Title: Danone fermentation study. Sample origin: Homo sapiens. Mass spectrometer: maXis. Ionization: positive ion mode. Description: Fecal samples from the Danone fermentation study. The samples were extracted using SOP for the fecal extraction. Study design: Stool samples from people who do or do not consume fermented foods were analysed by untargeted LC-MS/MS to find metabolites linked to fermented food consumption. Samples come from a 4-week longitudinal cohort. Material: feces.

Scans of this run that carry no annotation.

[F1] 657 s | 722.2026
strong (>30%): 467.308 447.295 438.292 273.186 505.333 621.419 389.254 467.814 186.124 679.465

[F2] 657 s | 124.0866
strong (>30%): 124.086
weak (<5%): 84.044

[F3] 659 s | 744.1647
strong (>30%): 744.163 725.828
medium (5-30%): 725.495 726.168 87.043 742.508 726.834 703.527 233.173 741.495

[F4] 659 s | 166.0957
strong (>30%): 166.098 124.087
medium (5-30%): 125.069 84.041 83.059
weak (<5%): 148.088 148.112 126.108

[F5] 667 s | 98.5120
strong (>30%): 96.009 87.003 97.011
medium (5-30%): 90.945 88.004 80.976 87.125
weak (<5%): 87.987 86.006 88.953

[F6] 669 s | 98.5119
strong (>30%): 96.009 87.003 97.008
medium (5-30%): 90.947 78.000 88.004 80.975 77.004 86.002
weak (<5%): 89.002

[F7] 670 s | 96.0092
strong (>30%): 96.010 87.003
medium (5-30%): 86.006 84.025 82.015 90.940 87.115 74.997 77.001 77.997

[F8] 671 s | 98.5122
strong (>30%): 87.004 96.009
medium (5-30%): 97.010 95.010 90.944
weak (<5%): 87.113 88.951 83.952 77.999 80.973

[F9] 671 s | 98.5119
strong (>30%): 96.009 87.004
medium (5-30%): 78.000 97.009
weak (<5%): 95.011 90.948 86.008 80.972 88.006 86.973

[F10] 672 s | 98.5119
strong (>30%): 96.009 87.005
medium (5-30%): 97.010 90.949 78.000
weak (<5%): 95.011 86.008 88.023 80.974

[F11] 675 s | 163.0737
strong (>30%): 163.073 105.034
medium (5-30%): 141.957 152.080 118.961 83.050 140.014 77.039 95.970 116.967

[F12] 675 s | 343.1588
strong (>30%): 163.073
medium (5-30%): 105.032 164.082 287.843 324.857 118.919 320.898 299.371 313.841 337.866

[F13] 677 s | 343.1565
strong (>30%): 163.075
medium (5-30%): 105.032 164.078 288.881
weak (<5%): 318.884 295.343 305.875 246.838 266.051 336.855

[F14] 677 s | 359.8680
strong (>30%): 163.076
medium (5-30%): 105.033 314.875 337.894 285.891 332.885 164.077 163.051 98.982 127.041

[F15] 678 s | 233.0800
strong (>30%): 233.078 105.034 211.941 193.929
medium (5-30%): 188.926 229.958 229.915 221.923 178.970 201.929

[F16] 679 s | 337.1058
strong (>30%): 337.104
medium (5-30%): 330.847
weak (<5%): 312.835 98.987 250.884 314.878 268.885 326.848 330.789 250.863

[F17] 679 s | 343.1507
strong (>30%): 163.075
medium (5-30%): 105.034 164.079
weak (<5%): 273.042 318.887 341.336 188.972 286.861 299.368 306.761

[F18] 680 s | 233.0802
strong (>30%): 233.078 211.940
medium (5-30%): 105.033 188.924 207.963 209.949 210.932 193.931 128.135 201.925

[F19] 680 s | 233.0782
strong (>30%): 233.076 211.938
medium (5-30%): 105.036 209.945 188.926 193.932 209.060 200.055 220.085 177.168

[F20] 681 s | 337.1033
strong (>30%): 337.105
medium (5-30%): 330.846 98.984
weak (<5%): 250.886 116.997 285.893 312.841 330.355 330.745 260.864

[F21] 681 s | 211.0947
strong (>30%): 149.059 105.033
medium (5-30%): 188.921 150.067 193.933 193.095 117.975 126.099 204.970 187.918

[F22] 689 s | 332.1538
strong (>30%): 149.059
medium (5-30%): 150.062 105.034
weak (<5%): 268.885 286.904 329.862 250.882 300.878 261.901 266.966

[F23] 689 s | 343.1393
strong (>30%): 163.074
medium (5-30%): 105.034 164.077
weak (<5%): 149.058 309.880 221.883 287.868 84.962 127.056 209.153

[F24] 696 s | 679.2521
strong (>30%): 365.136 337.107
medium (5-30%): 366.139 460.806 340.246 367.140 562.716 629.000 249.942 338.106

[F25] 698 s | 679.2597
strong (>30%): 337.104 365.134
medium (5-30%): 365.090 149.053 496.307 588.833 615.643 364.192 366.063 366.136

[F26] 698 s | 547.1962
strong (>30%): 337.103
medium (5-30%): 233.079 314.888 338.107 526.984 502.344 526.478 536.994 250.912 503.941

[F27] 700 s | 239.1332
strong (>30%): 163.074
medium (5-30%): 105.031 146.894 150.983 207.062 211.947 170.908 165.078 91.058 194.969

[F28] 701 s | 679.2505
strong (>30%): 365.137 337.101
medium (5-30%): 338.114 366.142 504.688 457.712 483.730 461.257 365.083 457.875

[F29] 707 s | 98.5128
strong (>30%): 96.011
medium (5-30%): 87.004 97.007 74.939 87.045

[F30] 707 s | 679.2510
strong (>30%): 365.138 337.103 338.106
medium (5-30%): 366.132 163.081 367.143 582.159 406.747 618.150 352.818

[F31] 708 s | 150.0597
strong (>30%): 105.034 150.062
medium (5-30%): 106.036 132.007 77.035 136.991 141.946 119.061 107.042 95.048

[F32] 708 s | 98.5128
strong (>30%): 96.009 87.004
medium (5-30%): 97.010 88.005

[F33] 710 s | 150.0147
strong (>30%): 105.033
medium (5-30%): 77.038 147.035 106.036 122.020

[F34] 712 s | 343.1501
strong (>30%): 163.076
medium (5-30%): 105.034 164.078
weak (<5%): 163.045 300.883 149.062 265.887 131.068 106.009 77.037

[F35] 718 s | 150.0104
strong (>30%): 105.033
medium (5-30%): 150.013 77.038 126.973 105.967 99.003
weak (<5%): 106.042 116.000 122.011

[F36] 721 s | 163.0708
strong (>30%): 163.075 105.033
medium (5-30%): 102.972 106.035 141.111 107.069 119.049 161.028 146.938 77.038

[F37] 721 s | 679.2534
strong (>30%): 365.135 337.106 366.139
medium (5-30%): 338.104 149.067 364.948 337.073
weak (<5%): 375.010 448.808 640.292

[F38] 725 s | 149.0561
strong (>30%): 149.059
medium (5-30%): 105.033
weak (<5%): 106.033 141.077 146.047 143.041 98.024 131.966 105.012

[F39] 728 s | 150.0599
strong (>30%): 150.061 105.033
medium (5-30%): 131.930 106.040 105.012 122.015 104.009 118.924 126.974 127.987

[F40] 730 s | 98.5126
strong (>30%): 87.004 96.009
medium (5-30%): 98.514 87.495

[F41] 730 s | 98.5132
strong (>30%): 96.009 87.006
medium (5-30%): 90.947

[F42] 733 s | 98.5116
strong (>30%): 96.007 87.006
medium (5-30%): 90.946 86.006 78.011

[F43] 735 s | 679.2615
strong (>30%): 365.134 337.103
medium (5-30%): 366.137 338.106 365.099 366.262 563.008 528.098 573.938 531.669

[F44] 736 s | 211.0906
strong (>30%): 149.059 105.034
medium (5-30%): 150.060
weak (<5%): 97.991 158.915 105.010 199.973 133.084 143.995 170.914

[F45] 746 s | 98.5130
strong (>30%): 87.005 96.009
medium (5-30%): 90.944 87.997 97.013 95.012
weak (<5%): 74.952

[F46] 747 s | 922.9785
strong (>30%): 789.995 677.973 565.962
medium (5-30%): 321.929 453.946 247.931 790.987 319.932 339.936 451.955

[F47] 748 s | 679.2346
strong (>30%): 365.133 366.137 337.103
medium (5-30%): 338.110 149.037 488.843 494.741 606.840
weak (<5%): 367.147 638.619

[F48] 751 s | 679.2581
strong (>30%): 365.136 337.105
medium (5-30%): 366.139 338.100 338.127 105.036 179.007 502.250 663.865 608.728

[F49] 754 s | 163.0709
strong (>30%): 105.032
medium (5-30%): 133.063 117.979 142.035 137.010 83.051

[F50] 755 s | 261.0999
strong (>30%): 216.983 105.033 214.926 215.022 238.934 225.151

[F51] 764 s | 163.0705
strong (>30%): 163.074 105.033
medium (5-30%): 140.054 136.956 116.963 114.955 80.945 140.980

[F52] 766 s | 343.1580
strong (>30%): 163.075 105.032
medium (5-30%): 164.078 149.057 283.025
weak (<5%): 233.041 255.033 285.075 115.956 106.072

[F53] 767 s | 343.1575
strong (>30%): 163.075
medium (5-30%): 164.077 105.033 149.060
weak (<5%): 106.034 254.858 318.902 98.058 334.088 286.891

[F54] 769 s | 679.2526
strong (>30%): 365.135 337.103
medium (5-30%): 366.138 338.111 367.135 153.079
weak (<5%): 149.053 171.038 537.704 267.162

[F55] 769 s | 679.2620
strong (>30%): 365.134 337.101
medium (5-30%): 366.139 338.111 367.144
weak (<5%): 620.758 533.649 588.988 636.113 105.033

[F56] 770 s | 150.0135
strong (>30%): 105.033
medium (5-30%): 77.039 106.037 150.012 97.018 132.000
weak (<5%): 95.047 140.946 131.919

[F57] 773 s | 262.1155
strong (>30%): 262.115 201.003 197.011 234.989 211.804 83.054 240.944 236.033 257.048 257.975

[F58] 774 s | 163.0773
strong (>30%): 163.076 105.033
medium (5-30%): 139.986 123.050 98.985 95.049
weak (<5%): 113.964 157.990 119.978

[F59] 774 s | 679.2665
strong (>30%): 365.136 337.104
medium (5-30%): 366.143 338.107 365.090
weak (<5%): 367.145 467.017 381.384 358.968 488.994

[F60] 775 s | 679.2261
strong (>30%): 365.136 337.104 366.135
medium (5-30%): 338.109 365.044 338.057
weak (<5%): 402.862 640.306 246.917 340.109

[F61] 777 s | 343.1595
strong (>30%): 163.075 105.034
medium (5-30%): 164.080
weak (<5%): 149.059 214.951 290.857 164.061 298.886 265.004 220.994

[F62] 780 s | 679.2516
strong (>30%): 365.137 337.104
medium (5-30%): 366.144 338.111 367.145
weak (<5%): 276.314 382.758 198.974 339.129 215.146
